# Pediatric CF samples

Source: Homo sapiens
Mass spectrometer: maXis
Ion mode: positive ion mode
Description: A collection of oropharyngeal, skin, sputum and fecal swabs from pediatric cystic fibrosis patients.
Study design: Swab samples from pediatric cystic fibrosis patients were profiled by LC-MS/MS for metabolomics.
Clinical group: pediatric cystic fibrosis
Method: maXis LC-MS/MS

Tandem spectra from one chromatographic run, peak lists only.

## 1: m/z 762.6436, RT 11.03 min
mz <- c(133.085, 183.099, 227.243, 239.152, 283.262, 284.268, 285.268, 307.260, 308.264, 323.257, 324.264, 337.109, 759.543, 760.607)
intensity <- c(4, 4, 4, 4, 100, 8, 7, 56, 7, 17, 7, 5, 5, 5)

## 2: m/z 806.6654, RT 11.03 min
mz <- c(191.183, 208.142, 283.263, 284.253, 307.263, 308.266, 323.256, 324.259, 337.099, 365.133, 549.430, 803.638, 804.655, 806.665)
intensity <- c(8, 8, 66, 10, 100, 25, 39, 13, 12, 14, 13, 8, 17, 30)

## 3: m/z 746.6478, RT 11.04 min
mz <- c(127.149, 251.090, 262.255, 263.254, 269.097, 283.172, 309.277, 310.282, 311.293, 312.291, 743.527, 743.568, 744.539, 746.644)
intensity <- c(2, 5, 9, 9, 3, 3, 100, 24, 18, 3, 4, 4, 10, 5)

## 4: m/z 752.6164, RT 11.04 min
mz <- c(127.146, 137.132, 227.199, 227.239, 228.202, 229.205, 311.296, 411.371, 748.505, 749.540, 749.591, 750.545, 750.607, 752.608)
intensity <- c(4, 4, 100, 4, 14, 4, 6, 5, 4, 4, 4, 5, 5, 57)

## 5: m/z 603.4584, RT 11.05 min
mz <- c(281.243, 298.274, 317.173, 319.186, 320.190, 345.206, 365.133, 389.254, 438.289, 447.298, 505.333, 563.375, 601.443, 603.459)
intensity <- c(10, 9, 22, 100, 20, 10, 9, 13, 8, 13, 15, 11, 24, 30)

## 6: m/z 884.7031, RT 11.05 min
mz <- c(87.044, 117.090, 227.199, 228.203, 233.178, 325.270, 411.359, 528.366, 545.416, 880.621, 881.563, 881.683, 882.703, 884.697)
intensity <- c(8, 9, 100, 19, 7, 6, 6, 6, 7, 6, 9, 18, 13, 28)

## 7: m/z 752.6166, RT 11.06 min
mz <- c(177.124, 227.199, 228.202, 229.205, 232.130, 310.275, 311.289, 312.296, 412.365, 749.488, 749.531, 749.606, 750.526, 752.611)
intensity <- c(3, 100, 18, 5, 3, 6, 8, 3, 4, 4, 5, 5, 3, 68)

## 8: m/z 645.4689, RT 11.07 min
mz <- c(213.076, 227.131, 281.240, 283.261, 299.156, 333.168, 335.188, 337.110, 360.214, 361.218, 363.265, 386.246, 643.444, 645.468)
intensity <- c(9, 8, 6, 17, 6, 27, 6, 6, 8, 8, 8, 6, 25, 100)

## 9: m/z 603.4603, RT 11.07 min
mz <- c(175.133, 233.176, 283.259, 317.181, 319.187, 320.189, 321.190, 365.135, 389.251, 412.355, 447.294, 505.335, 601.465, 603.456)
intensity <- c(12, 11, 6, 12, 100, 22, 7, 23, 12, 7, 19, 9, 9, 44)

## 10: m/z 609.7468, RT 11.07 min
mz <- c(117.091, 157.101, 227.205, 255.155, 277.180, 309.168, 380.244, 389.248, 447.290, 505.343, 506.344, 563.374, 607.477, 609.741)
intensity <- c(16, 21, 18, 15, 15, 16, 15, 30, 32, 24, 17, 25, 23, 100)

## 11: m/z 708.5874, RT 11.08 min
mz <- c(227.168, 227.198, 228.200, 311.291, 312.299, 365.134, 366.135, 367.139, 427.306, 705.504, 706.467, 706.520, 706.578, 708.583)
intensity <- c(4, 36, 7, 6, 12, 100, 24, 4, 4, 7, 4, 4, 6, 52)

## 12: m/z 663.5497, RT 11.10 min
mz <- c(227.198, 239.149, 255.222, 309.280, 310.285, 311.294, 312.295, 319.182, 365.123, 595.480, 660.491, 661.468, 661.500, 663.546)
intensity <- c(26, 8, 8, 10, 11, 25, 7, 11, 8, 12, 12, 25, 28, 100)

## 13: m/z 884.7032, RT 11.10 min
mz <- c(133.081, 177.110, 179.124, 227.199, 228.202, 251.214, 359.270, 485.317, 533.758, 545.411, 880.705, 881.699, 882.667, 884.695)
intensity <- c(13, 17, 14, 100, 22, 11, 19, 11, 11, 13, 11, 39, 16, 54)

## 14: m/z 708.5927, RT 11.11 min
mz <- c(161.136, 177.115, 227.199, 228.205, 310.283, 311.293, 312.307, 365.135, 366.138, 409.287, 705.512, 705.551, 706.524, 708.590)
intensity <- c(6, 4, 100, 17, 5, 13, 6, 90, 25, 4, 4, 5, 5, 39)

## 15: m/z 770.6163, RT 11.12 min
mz <- c(117.094, 216.923, 260.234, 283.257, 307.076, 411.348, 455.313, 485.296, 588.530, 623.461, 766.581, 767.600, 768.605, 770.624)
intensity <- c(12, 8, 20, 13, 7, 7, 12, 9, 10, 7, 8, 78, 47, 100)

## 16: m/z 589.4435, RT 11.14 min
mz <- c(115.074, 239.199, 277.136, 279.155, 283.264, 284.263, 303.179, 305.172, 331.220, 587.385, 587.421, 587.547, 587.905, 589.438)
intensity <- c(8, 6, 8, 7, 16, 6, 7, 27, 7, 10, 18, 30, 6, 100)

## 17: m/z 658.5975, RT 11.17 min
mz <- c(109.099, 197.078, 225.073, 309.276, 310.281, 311.291, 312.296, 345.241, 401.227, 403.249, 404.248, 655.495, 656.446, 656.493)
intensity <- c(8, 10, 18, 100, 12, 33, 7, 9, 24, 13, 7, 11, 10, 11)

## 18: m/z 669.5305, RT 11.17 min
mz <- c(95.082, 158.960, 227.196, 277.191, 323.258, 325.196, 329.208, 366.144, 387.207, 666.572, 667.479, 667.508, 667.568, 669.523)
intensity <- c(8, 8, 9, 8, 30, 8, 12, 8, 7, 29, 9, 14, 9, 100)

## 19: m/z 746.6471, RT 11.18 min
mz <- c(133.087, 183.207, 205.092, 227.236, 251.090, 309.277, 310.280, 311.293, 333.207, 353.311, 743.552, 744.531, 744.841)
intensity <- c(6, 4, 2, 2, 4, 100, 25, 15, 2, 3, 6, 13, 3)

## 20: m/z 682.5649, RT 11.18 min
mz <- c(121.102, 151.112, 337.102, 338.107, 345.240, 365.135, 366.137, 367.145, 399.211, 401.231, 617.444, 679.543, 680.546, 682.567)
intensity <- c(4, 4, 45, 11, 4, 89, 25, 5, 6, 6, 4, 65, 61, 100)

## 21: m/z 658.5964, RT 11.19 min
mz <- c(117.053, 225.074, 309.279, 310.279, 311.293, 319.183, 345.210, 345.241, 401.227, 403.238, 549.329, 593.448, 655.469, 656.480)
intensity <- c(7, 37, 100, 21, 37, 6, 6, 15, 9, 15, 8, 10, 10, 17)

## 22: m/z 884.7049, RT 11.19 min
mz <- c(115.072, 223.968, 227.198, 228.204, 233.150, 249.184, 261.184, 269.250, 301.169, 315.255, 315.291, 881.677, 882.675, 884.696)
intensity <- c(16, 10, 100, 19, 12, 10, 19, 10, 13, 13, 11, 34, 27, 37)

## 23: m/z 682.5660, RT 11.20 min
mz <- c(165.088, 337.102, 338.105, 340.095, 365.135, 366.138, 367.142, 399.210, 401.236, 645.453, 679.474, 679.545, 680.551, 682.565)
intensity <- c(2, 43, 13, 2, 73, 50, 7, 4, 4, 3, 3, 57, 51, 100)

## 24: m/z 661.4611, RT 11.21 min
mz <- c(225.073, 227.199, 228.201, 309.278, 310.281, 311.293, 319.185, 403.243, 549.333, 593.438, 601.439, 658.509, 659.490, 661.466)
intensity <- c(17, 100, 7, 58, 17, 35, 11, 14, 11, 12, 11, 7, 19, 78)

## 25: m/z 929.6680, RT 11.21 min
mz <- c(115.074, 117.090, 157.122, 175.130, 233.172, 264.179, 291.217, 447.300, 563.377, 925.702, 927.184, 927.662, 927.708, 929.676)
intensity <- c(44, 52, 51, 51, 53, 41, 54, 50, 40, 60, 51, 88, 63, 100)

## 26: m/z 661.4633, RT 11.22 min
mz <- c(225.078, 227.200, 283.258, 309.276, 310.282, 311.292, 312.301, 489.311, 549.338, 601.446, 602.439, 658.492, 659.492, 661.465)
intensity <- c(20, 100, 8, 54, 14, 37, 10, 13, 11, 11, 9, 10, 20, 91)

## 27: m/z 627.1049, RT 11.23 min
mz <- c(117.090, 175.133, 176.137, 307.263, 323.256, 331.215, 365.133, 389.242, 447.290, 505.331, 619.409, 621.414, 624.467, 625.502)
intensity <- c(20, 24, 20, 47, 54, 23, 18, 28, 30, 35, 22, 24, 25, 100)

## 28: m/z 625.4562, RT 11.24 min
mz <- c(117.089, 175.136, 234.174, 323.261, 331.204, 338.108, 371.245, 447.289, 505.336, 563.374, 621.413, 622.531, 623.468, 623.515)
intensity <- c(51, 44, 30, 58, 42, 29, 31, 46, 66, 41, 45, 30, 82, 100)

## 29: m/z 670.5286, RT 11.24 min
mz <- c(107.084, 137.130, 149.099, 167.108, 307.260, 309.278, 323.255, 324.251, 325.191, 385.227, 387.211, 667.586, 668.524, 670.527)
intensity <- c(8, 5, 5, 7, 20, 7, 46, 6, 9, 5, 8, 9, 7, 100)

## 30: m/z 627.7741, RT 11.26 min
mz <- c(175.133, 233.174, 307.261, 323.258, 324.260, 331.203, 387.236, 409.267, 447.298, 496.323, 505.338, 563.386, 621.418, 625.498)
intensity <- c(36, 16, 88, 47, 16, 13, 13, 13, 26, 15, 20, 11, 15, 100)

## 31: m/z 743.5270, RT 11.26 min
mz <- c(157.121, 233.175, 309.275, 310.282, 380.239, 389.255, 397.376, 467.305, 505.323, 563.376, 621.416, 739.555, 740.573, 741.539)
intensity <- c(20, 15, 100, 14, 11, 10, 8, 10, 10, 8, 8, 13, 22, 35)

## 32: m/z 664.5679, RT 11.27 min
mz <- c(135.121, 183.102, 225.077, 227.200, 228.202, 261.139, 311.291, 377.183, 599.458, 602.439, 661.464, 661.563, 662.471, 662.506)
intensity <- c(3, 2, 6, 100, 14, 2, 3, 2, 4, 3, 14, 3, 6, 6)

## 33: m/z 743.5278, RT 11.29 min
mz <- c(99.078, 117.093, 157.120, 175.132, 233.176, 309.275, 360.248, 371.240, 383.255, 438.286, 563.369, 740.589, 741.527, 743.537)
intensity <- c(14, 19, 16, 19, 15, 100, 12, 14, 12, 14, 13, 20, 35, 45)

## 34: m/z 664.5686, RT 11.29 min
mz <- c(153.135, 225.076, 227.199, 228.202, 243.136, 283.261, 325.191, 343.218, 583.385, 599.464, 645.481, 661.468, 662.463, 662.526)
intensity <- c(2, 4, 100, 11, 2, 3, 3, 4, 2, 4, 3, 13, 3, 3)

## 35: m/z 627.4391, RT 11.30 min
mz <- c(117.090, 175.133, 233.172, 234.178, 307.263, 323.257, 389.250, 409.255, 447.289, 505.331, 563.376, 619.391, 621.419, 625.499)
intensity <- c(23, 16, 11, 8, 16, 26, 18, 7, 16, 18, 15, 7, 18, 100)

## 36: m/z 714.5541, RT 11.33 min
mz <- c(175.107, 264.270, 293.211, 307.263, 309.281, 323.257, 324.263, 341.203, 377.193, 401.229, 711.520, 711.562, 712.594, 714.555)
intensity <- c(5, 6, 7, 11, 6, 38, 19, 6, 6, 16, 9, 16, 12, 100)

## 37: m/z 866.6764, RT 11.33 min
mz <- c(175.128, 175.151, 177.107, 283.264, 297.240, 297.281, 339.338, 465.329, 581.410, 585.430, 863.655, 864.609, 864.671, 866.669)
intensity <- c(12, 12, 12, 12, 11, 24, 13, 13, 13, 11, 36, 15, 21, 100)

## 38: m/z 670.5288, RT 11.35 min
mz <- c(147.116, 183.100, 307.263, 311.292, 323.253, 326.270, 343.221, 365.151, 366.140, 600.473, 667.554, 668.453, 668.513, 670.530)
intensity <- c(9, 7, 11, 8, 35, 7, 14, 10, 8, 9, 17, 7, 19, 100)

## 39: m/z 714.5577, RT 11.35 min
mz <- c(101.055, 227.204, 228.201, 233.072, 307.263, 323.254, 401.225, 401.258, 403.248, 644.484, 711.502, 711.591, 712.575, 714.555)
intensity <- c(9, 7, 20, 11, 25, 60, 11, 8, 8, 10, 8, 10, 15, 100)

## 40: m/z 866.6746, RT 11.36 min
mz <- c(99.038, 175.131, 190.169, 269.229, 283.266, 285.184, 297.275, 339.322, 581.418, 863.662, 863.712, 864.661, 864.728, 866.669)
intensity <- c(11, 14, 16, 12, 20, 12, 21, 11, 23, 17, 35, 34, 16, 100)

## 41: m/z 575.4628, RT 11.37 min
mz <- c(138.107, 227.200, 233.115, 255.224, 261.146, 291.190, 311.295, 319.222, 337.101, 338.106, 417.339, 573.400, 573.448, 575.462)
intensity <- c(9, 100, 7, 8, 16, 9, 9, 48, 29, 9, 8, 10, 22, 93)

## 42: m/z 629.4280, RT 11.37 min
mz <- c(117.091, 233.174, 283.262, 307.262, 323.258, 371.238, 389.249, 409.760, 447.291, 563.375, 621.426, 626.499, 627.500, 629.420)
intensity <- c(14, 10, 100, 28, 17, 11, 16, 8, 12, 10, 10, 41, 15, 26)

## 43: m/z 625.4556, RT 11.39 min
mz <- c(117.092, 157.121, 175.134, 233.174, 273.184, 291.214, 323.259, 380.244, 389.249, 447.290, 505.332, 563.374, 621.422, 623.527)
intensity <- c(43, 27, 30, 39, 36, 39, 38, 32, 62, 100, 43, 57, 32, 39)

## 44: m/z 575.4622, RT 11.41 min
mz <- c(109.110, 227.198, 228.201, 261.100, 261.143, 269.240, 291.185, 319.221, 320.217, 337.105, 365.133, 573.447, 573.514, 575.464)
intensity <- c(4, 100, 16, 5, 8, 4, 6, 16, 4, 12, 7, 13, 6, 53)

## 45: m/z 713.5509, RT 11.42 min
mz <- c(227.198, 228.203, 229.204, 255.232, 323.264, 371.247, 401.230, 429.255, 643.457, 647.459, 709.582, 710.582, 711.578, 713.555)
intensity <- c(21, 11, 6, 8, 7, 6, 17, 7, 6, 6, 16, 13, 27, 100)

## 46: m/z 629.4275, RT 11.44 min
mz <- c(117.090, 283.263, 307.260, 317.170, 323.256, 389.246, 447.289, 505.336, 563.371, 621.419, 626.508, 627.455, 627.501, 629.430)
intensity <- c(13, 100, 33, 14, 21, 17, 23, 21, 13, 17, 37, 20, 23, 42)

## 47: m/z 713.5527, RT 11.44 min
mz <- c(123.043, 175.123, 227.200, 228.200, 259.201, 295.146, 323.260, 367.354, 401.224, 643.476, 709.595, 710.597, 711.577, 713.550)
intensity <- c(7, 7, 21, 11, 6, 7, 10, 6, 8, 11, 23, 25, 23, 100)

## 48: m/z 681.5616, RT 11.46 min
mz <- c(243.098, 267.159, 283.257, 284.263, 285.268, 337.104, 338.106, 361.234, 365.133, 366.137, 401.230, 678.533, 679.549, 681.563)
intensity <- c(3, 3, 3, 4, 3, 46, 10, 5, 100, 28, 9, 3, 15, 96)

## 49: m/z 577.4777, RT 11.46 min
mz <- c(227.200, 228.203, 319.225, 320.229, 321.237, 322.244, 337.103, 338.106, 365.132, 575.379, 575.466, 575.542, 577.476)
intensity <- c(100, 15, 10, 3, 10, 3, 5, 3, 2, 2, 27, 3, 70)

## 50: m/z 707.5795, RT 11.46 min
mz <- c(159.119, 227.200, 228.202, 293.169, 309.280, 310.281, 311.292, 312.298, 365.135, 366.141, 377.233, 704.533, 705.497, 707.580)
intensity <- c(3, 60, 11, 3, 6, 6, 16, 5, 74, 15, 3, 4, 4, 100)

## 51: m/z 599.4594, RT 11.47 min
mz <- c(84.093, 152.104, 297.274, 301.211, 319.223, 337.105, 341.204, 343.222, 344.225, 596.459, 596.510, 597.425, 597.494, 599.459)
intensity <- c(9, 9, 9, 14, 10, 15, 18, 90, 23, 8, 8, 9, 9, 100)

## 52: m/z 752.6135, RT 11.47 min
mz <- c(95.084, 173.154, 227.199, 228.205, 229.206, 231.196, 255.230, 269.250, 311.292, 312.300, 401.227, 749.609, 750.571, 752.608)
intensity <- c(10, 15, 71, 18, 15, 11, 10, 9, 33, 11, 10, 27, 15, 100)

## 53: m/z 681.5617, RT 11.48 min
mz <- c(283.260, 284.261, 285.278, 297.169, 337.103, 338.105, 361.234, 365.135, 366.138, 367.136, 401.229, 678.535, 679.544, 681.564)
intensity <- c(8, 5, 3, 3, 50, 9, 4, 100, 28, 3, 9, 3, 17, 97)

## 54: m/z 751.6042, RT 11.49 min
mz <- c(117.090, 133.102, 173.154, 227.200, 228.203, 309.277, 310.282, 311.294, 429.281, 726.842, 748.554, 749.550, 749.628, 751.605)
intensity <- c(4, 4, 11, 28, 6, 15, 6, 6, 4, 4, 7, 9, 4, 100)

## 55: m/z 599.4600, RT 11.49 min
mz <- c(133.099, 283.266, 289.143, 301.209, 309.275, 317.174, 321.236, 337.100, 338.313, 341.205, 343.221, 365.136, 597.541, 599.454)
intensity <- c(12, 13, 9, 13, 16, 18, 11, 9, 11, 30, 100, 9, 8, 59)

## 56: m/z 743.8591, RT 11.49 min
mz <- c(117.091, 157.122, 175.132, 186.122, 233.175, 273.187, 291.217, 309.278, 389.253, 438.287, 447.289, 505.339, 737.508, 741.586)
intensity <- c(33, 33, 24, 18, 23, 19, 18, 100, 23, 30, 23, 21, 19, 20)

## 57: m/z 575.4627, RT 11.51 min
mz <- c(195.124, 227.201, 228.203, 229.206, 261.106, 263.238, 319.224, 320.226, 321.234, 337.098, 365.130, 463.305, 573.437, 575.462)
intensity <- c(3, 100, 14, 3, 3, 3, 40, 10, 3, 5, 4, 7, 8, 70)

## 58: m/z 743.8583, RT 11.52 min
mz <- c(117.092, 157.118, 175.133, 233.174, 244.161, 251.183, 309.276, 389.253, 438.288, 447.287, 467.303, 563.379, 679.464, 741.565)
intensity <- c(35, 16, 25, 27, 14, 14, 100, 24, 22, 14, 15, 26, 14, 28)

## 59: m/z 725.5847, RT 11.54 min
mz <- c(227.186, 262.249, 263.257, 283.262, 284.260, 387.254, 411.356, 437.289, 447.288, 505.325, 573.437, 681.547, 723.566, 725.588)
intensity <- c(10, 7, 6, 9, 11, 9, 7, 5, 5, 5, 5, 9, 12, 100)

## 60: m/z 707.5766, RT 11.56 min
mz <- c(133.084, 227.198, 241.228, 309.276, 310.281, 311.292, 312.292, 365.134, 366.137, 367.147, 643.464, 704.498, 705.570, 707.579)
intensity <- c(3, 19, 3, 7, 10, 22, 3, 57, 11, 3, 3, 3, 3, 100)

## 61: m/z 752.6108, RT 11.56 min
mz <- c(115.112, 227.199, 228.202, 299.320, 311.293, 399.281, 437.297, 447.310, 543.389, 749.581, 749.619, 750.536, 750.599, 752.607)
intensity <- c(9, 54, 12, 9, 17, 9, 19, 9, 10, 13, 14, 9, 17, 100)

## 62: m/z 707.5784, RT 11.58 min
mz <- c(119.086, 161.140, 227.200, 228.204, 309.274, 310.283, 311.292, 312.299, 365.135, 366.138, 367.141, 705.522, 705.590, 707.579)
intensity <- c(4, 5, 15, 4, 6, 12, 23, 11, 100, 29, 4, 8, 4, 100)

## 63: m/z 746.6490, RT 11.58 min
mz <- c(309.278, 310.281, 380.254, 389.250, 438.290, 447.286, 467.307, 525.842, 563.377, 676.578, 680.472, 743.544, 743.602, 744.842)
intensity <- c(100, 32, 8, 9, 8, 10, 8, 9, 11, 10, 7, 8, 10, 41)

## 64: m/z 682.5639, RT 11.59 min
mz <- c(183.097, 243.206, 337.103, 338.105, 339.110, 361.237, 365.135, 366.137, 367.140, 401.227, 402.229, 679.543, 680.545, 682.567)
intensity <- c(4, 4, 47, 19, 5, 6, 100, 54, 8, 9, 3, 13, 9, 51)

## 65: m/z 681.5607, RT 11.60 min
mz <- c(283.262, 284.265, 337.103, 338.106, 339.108, 365.134, 366.137, 367.145, 679.539, 681.561)
intensity <- c(5, 7, 44, 9, 2, 100, 23, 3, 6, 66)

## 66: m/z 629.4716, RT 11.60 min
mz <- c(127.074, 283.261, 284.263, 315.158, 317.171, 318.176, 343.220, 409.260, 447.289, 625.505, 626.504, 627.450, 627.504, 629.473)
intensity <- c(3, 100, 9, 9, 51, 6, 3, 3, 3, 2, 21, 5, 13, 9)

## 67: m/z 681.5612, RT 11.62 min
mz <- c(227.197, 243.099, 283.261, 284.268, 285.266, 337.102, 338.106, 365.133, 366.138, 367.144, 401.227, 678.527, 679.543, 681.560)
intensity <- c(4, 4, 8, 6, 2, 50, 13, 100, 26, 3, 2, 3, 10, 92)

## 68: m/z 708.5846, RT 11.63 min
mz <- c(211.132, 227.200, 228.203, 269.243, 311.292, 365.134, 366.139, 367.138, 371.249, 643.483, 705.520, 705.565, 706.536, 708.579)
intensity <- c(4, 27, 7, 4, 15, 100, 22, 4, 4, 4, 4, 4, 4, 52)

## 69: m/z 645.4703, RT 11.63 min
mz <- c(115.071, 117.089, 175.129, 186.123, 291.215, 307.262, 389.246, 438.283, 447.295, 505.337, 642.472, 643.474, 643.532, 645.469)
intensity <- c(9, 21, 17, 10, 13, 10, 19, 11, 10, 19, 9, 31, 15, 100)

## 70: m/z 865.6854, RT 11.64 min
mz <- c(125.134, 211.145, 301.211, 309.227, 337.102, 338.109, 339.109, 343.220, 443.342, 621.413, 833.669, 862.646, 863.648, 865.685)
intensity <- c(11, 12, 17, 10, 100, 12, 22, 9, 15, 10, 10, 12, 39, 72)

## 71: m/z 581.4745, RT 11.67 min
mz <- c(91.054, 135.114, 149.136, 184.886, 227.200, 228.202, 267.152, 306.889, 323.282, 412.376, 513.419, 578.471, 579.493, 581.473)
intensity <- c(1, 1, 1, 1, 2, 4, 1, 1, 2, 1, 1, 2, 5, 100)

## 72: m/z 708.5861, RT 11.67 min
mz <- c(100.115, 133.103, 177.107, 227.202, 305.208, 311.289, 312.293, 365.136, 366.136, 367.142, 397.378, 429.271, 705.486, 708.584)
intensity <- c(4, 4, 3, 16, 4, 7, 6, 100, 23, 3, 3, 3, 4, 40)

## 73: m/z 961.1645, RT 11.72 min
mz <- c(115.075, 117.090, 159.135, 175.133, 291.223, 365.134, 389.249, 505.339, 621.431, 795.536, 958.184, 958.689, 959.188, 961.166)
intensity <- c(20, 28, 18, 26, 20, 33, 28, 29, 20, 20, 84, 100, 46, 91)

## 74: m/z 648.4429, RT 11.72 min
mz <- c(117.090, 283.262, 291.214, 313.197, 331.202, 337.104, 338.108, 389.250, 447.300, 467.297, 505.336, 564.370, 621.421, 648.440)
intensity <- c(5, 3, 3, 3, 3, 100, 7, 7, 3, 4, 8, 3, 6, 14)

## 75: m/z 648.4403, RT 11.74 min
mz <- c(175.132, 337.103, 338.107, 389.248, 390.255, 409.263, 438.789, 447.292, 467.313, 505.332, 563.382, 621.418, 645.469, 648.443)
intensity <- c(6, 100, 16, 5, 4, 4, 4, 11, 4, 7, 5, 4, 4, 18)

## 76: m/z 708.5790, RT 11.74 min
mz <- c(113.058, 149.100, 153.091, 295.229, 312.294, 365.134, 366.139, 367.138, 395.261, 411.354, 705.533, 706.476, 706.601, 708.580)
intensity <- c(3, 3, 3, 3, 3, 100, 22, 4, 3, 3, 3, 3, 3, 45)

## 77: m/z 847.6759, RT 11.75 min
mz <- c(226.947, 337.103, 365.133, 433.340, 434.346, 451.356, 452.352, 479.344, 565.419, 566.425, 663.619, 682.632, 845.632, 847.677)
intensity <- c(15, 25, 21, 35, 19, 17, 15, 12, 18, 13, 13, 18, 27, 100)

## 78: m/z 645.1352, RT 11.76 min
mz <- c(117.091, 175.132, 186.121, 233.172, 291.214, 331.209, 389.249, 447.290, 448.299, 505.333, 563.371, 621.415, 643.456, 643.488)
intensity <- c(92, 94, 50, 84, 51, 42, 76, 98, 59, 80, 100, 80, 53, 59)

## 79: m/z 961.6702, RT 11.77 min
mz <- c(117.090, 175.132, 215.144, 389.265, 621.423, 679.460, 737.494, 853.581, 958.180, 958.680, 959.185, 959.661, 959.714, 961.667)
intensity <- c(24, 26, 25, 26, 20, 27, 28, 20, 49, 69, 56, 24, 28, 100)

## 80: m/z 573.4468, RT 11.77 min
mz <- c(213.124, 227.200, 233.112, 234.112, 255.228, 269.254, 283.266, 284.243, 291.192, 292.198, 311.293, 337.101, 365.142, 573.443)
intensity <- c(6, 100, 92, 9, 11, 11, 24, 7, 7, 7, 7, 21, 9, 47)

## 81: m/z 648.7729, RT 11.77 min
mz <- c(117.091, 233.172, 337.104, 338.106, 351.226, 380.243, 389.251, 438.284, 447.295, 467.308, 505.334, 563.377, 621.416, 648.774)
intensity <- c(5, 5, 100, 14, 3, 4, 4, 6, 4, 5, 11, 4, 5, 16)

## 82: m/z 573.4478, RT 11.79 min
mz <- c(113.054, 162.996, 227.197, 228.203, 233.113, 234.118, 261.107, 263.167, 283.260, 291.193, 311.304, 337.104, 365.137, 573.446)
intensity <- c(6, 6, 100, 7, 75, 18, 11, 6, 11, 16, 7, 12, 5, 26)

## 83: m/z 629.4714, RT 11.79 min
mz <- c(167.115, 233.116, 245.228, 283.262, 284.268, 317.173, 318.178, 319.183, 345.214, 355.284, 471.374, 626.501, 627.515, 629.473)
intensity <- c(2, 5, 3, 100, 4, 29, 5, 5, 2, 2, 2, 6, 4, 13)

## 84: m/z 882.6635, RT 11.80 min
mz <- c(133.087, 226.949, 333.199, 337.101, 496.321, 573.464, 583.444, 613.447, 878.720, 879.669, 880.273, 880.666, 880.945, 882.669)
intensity <- c(10, 16, 10, 18, 11, 11, 11, 11, 10, 23, 10, 18, 29, 100)

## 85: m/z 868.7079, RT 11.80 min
mz <- c(89.060, 123.119, 124.089, 159.116, 253.229, 255.232, 297.282, 323.106, 337.102, 362.165, 422.313, 865.684, 866.672, 868.703)
intensity <- c(11, 11, 12, 16, 10, 100, 16, 12, 22, 17, 11, 34, 36, 52)

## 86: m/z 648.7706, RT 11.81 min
mz <- c(117.089, 157.122, 186.124, 233.177, 337.103, 338.109, 389.251, 438.287, 447.292, 467.308, 505.330, 563.376, 621.423, 648.775)
intensity <- c(3, 4, 3, 4, 100, 12, 7, 6, 8, 3, 5, 3, 6, 15)

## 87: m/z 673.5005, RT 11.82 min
mz <- c(281.131, 283.261, 284.268, 307.259, 309.277, 325.272, 326.272, 387.205, 389.231, 648.103, 649.135, 670.521, 671.517, 673.499)
intensity <- c(6, 100, 17, 5, 5, 10, 5, 5, 6, 7, 5, 6, 12, 29)

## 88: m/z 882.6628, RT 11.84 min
mz <- c(99.111, 133.085, 163.151, 175.132, 251.118, 273.188, 539.388, 613.441, 671.521, 879.666, 879.707, 880.271, 880.667, 882.662)
intensity <- c(10, 19, 13, 11, 10, 9, 9, 13, 9, 24, 20, 11, 49, 100)

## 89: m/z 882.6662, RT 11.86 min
mz <- c(265.204, 311.294, 331.230, 337.099, 448.281, 496.331, 567.480, 596.416, 653.540, 665.545, 879.656, 880.649, 880.940, 882.673)
intensity <- c(13, 15, 17, 12, 14, 16, 15, 12, 13, 15, 19, 31, 15, 100)

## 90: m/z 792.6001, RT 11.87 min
mz <- c(100.080, 108.089, 153.089, 195.098, 226.949, 255.226, 283.263, 421.300, 506.338, 725.547, 789.617, 790.580, 790.674, 792.593)
intensity <- c(14, 10, 11, 15, 11, 12, 11, 10, 12, 11, 10, 25, 17, 100)

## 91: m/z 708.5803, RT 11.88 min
mz <- c(89.058, 229.115, 259.157, 310.276, 311.293, 312.299, 337.109, 365.135, 366.140, 397.264, 437.344, 575.425, 706.614, 708.582)
intensity <- c(8, 5, 5, 6, 18, 5, 6, 100, 25, 5, 6, 5, 5, 76)
